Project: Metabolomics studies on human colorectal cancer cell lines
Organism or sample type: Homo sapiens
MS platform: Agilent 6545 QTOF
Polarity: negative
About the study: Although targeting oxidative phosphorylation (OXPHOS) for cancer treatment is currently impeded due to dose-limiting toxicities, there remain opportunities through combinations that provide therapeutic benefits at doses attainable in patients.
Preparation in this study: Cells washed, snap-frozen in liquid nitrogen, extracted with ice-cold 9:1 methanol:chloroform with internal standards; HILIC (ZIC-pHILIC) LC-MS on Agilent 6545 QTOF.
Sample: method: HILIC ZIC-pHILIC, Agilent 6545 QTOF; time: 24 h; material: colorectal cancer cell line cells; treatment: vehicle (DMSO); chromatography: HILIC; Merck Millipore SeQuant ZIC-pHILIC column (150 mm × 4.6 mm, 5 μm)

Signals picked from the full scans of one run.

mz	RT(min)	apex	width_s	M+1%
329.114	30.19	3.3e3	89	-
376.032	30.19	2.3e3	27	-
717.600	30.20	2.5e3	49	-
594.963	30.21	6.3e3	126	-
451.100	30.21	2.7e3	3	-
373.105	30.21	2.6e3	18	-
495.972	30.22	2.1e3	33	-
444.996	30.25	1.0e4	9	-
116.930	30.25	4.8e3	7	-
144.060	30.27	1.1e4	4	-
223.189	30.27	7.1e3	5	-
194.922	30.27	5.0e3	7	-
267.179	30.27	4.7e3	5	-
322.977	30.27	4.1e3	4	-
332.903	30.27	4.0e3	18	-
188.982	30.27	3.2e3	3	-
480.995	30.27	2.3e3	6	-
241.965	30.27	2.3e3	41	-
588.956	30.28	1.1e4	5	-
194.906	30.28	1.1e4	7	-
238.978	30.28	1.1e4	4	-
388.990	30.28	1.0e4	5	-
131.006	30.28	9.5e3	4	-
295.003	30.28	8.8e3	4	-
267.160	30.28	8.5e3	5	-
245.003	30.28	8.3e3	5	-
430.974	30.28	7.8e3	14	-
195.005	30.28	7.8e3	5	-
93.035	30.28	6.1e3	4	-
172.990	30.28	5.8e3	4	-
238.995	30.28	5.2e3	4	-
480.970	30.28	4.8e3	48	-
372.973	30.28	4.0e3	3	-
268.993	30.28	3.7e3	129	-
178.994	30.28	3.4e3	3	-
199.007	30.28	3.4e3	6	-
93.047	30.28	3.3e3	3	-
171.013	30.28	3.0e3	7	-
272.981	30.28	2.9e3	5	-
240.999	30.28	2.8e3	90	-
225.004	30.28	2.7e3	9	-
433.091	30.28	2.6e3	20	-
92.996	30.28	2.3e3	5	-
472.965	30.28	2.2e3	5	-
380.976	30.29	1.1e4	52	-
638.953	30.29	9.7e3	5	-
688.949	30.29	6.7e3	6	-
272.883	30.29	3.7e3	8	-
173.007	30.29	3.3e3	4	-
269.013	30.29	2.9e3	53	-
530.965	30.29	2.9e3	19	-
264.160	30.29	2.6e3	46	-
139.999	30.29	2.5e3	12	-
242.981	30.29	2.5e3	60	-
390.983	30.29	2.4e3	3	-
268.160	30.29	2.3e3	5	-
738.945	30.29	2.1e3	5	-
490.979	30.29	2.1e3	3	-
128.021	30.30	6.6e3	36	-
339.924	30.30	6.4e3	71	-
380.999	30.30	5.3e3	32	-
257.925	30.30	4.4e3	18	-
530.970	30.30	2.8e3	8	-
364.914	30.30	2.7e3	15	-
630.014	30.30	2.4e3	12	-
355.076	30.30	2.3e3	17	-
95.981	30.31	9.3e3	8	-
165.018	30.31	7.5e3	18	-
172.974	30.31	7.0e3	5	-
132.923	30.31	6.8e3	20	-
265.152	30.31	6.1e3	7	-
835.156	30.31	4.9e3	34	55
291.160	30.31	4.4e3	10	-
726.106	30.31	4.3e3	14	51
364.894	30.31	4.3e3	17	-
599.096	30.31	3.7e3	16	60
96.961	30.31	3.3e3	7	-
587.855	30.31	3.0e3	26	-
617.100	30.31	2.8e3	15	-
381.067	30.31	2.7e3	5	-
98.955	30.31	2.7e3	21	-
372.098	30.31	2.3e3	26	-
79.969	30.31	2.2e3	5	-
516.568	30.31	2.2e3	9	-
135.945	30.32	1.1e4	7	-
518.851	30.32	8.5e3	5	-
338.901	30.32	8.0e3	5	-
154.947	30.32	7.9e3	7	-
485.133	30.32	7.8e3	7	38
96.979	30.32	7.7e3	9	-
233.020	30.32	7.6e3	42	-
164.051	30.32	7.5e3	105	-
499.150	30.32	7.3e3	7	44
544.846	30.32	7.1e3	9	50
652.086	30.32	6.5e3	95	49
329.093	30.32	6.0e3	115	-
115.934	30.32	5.9e3	20	-
100.934	30.32	5.9e3	21	-
634.076	30.32	5.6e3	105	-
373.083	30.32	5.6e3	104	-
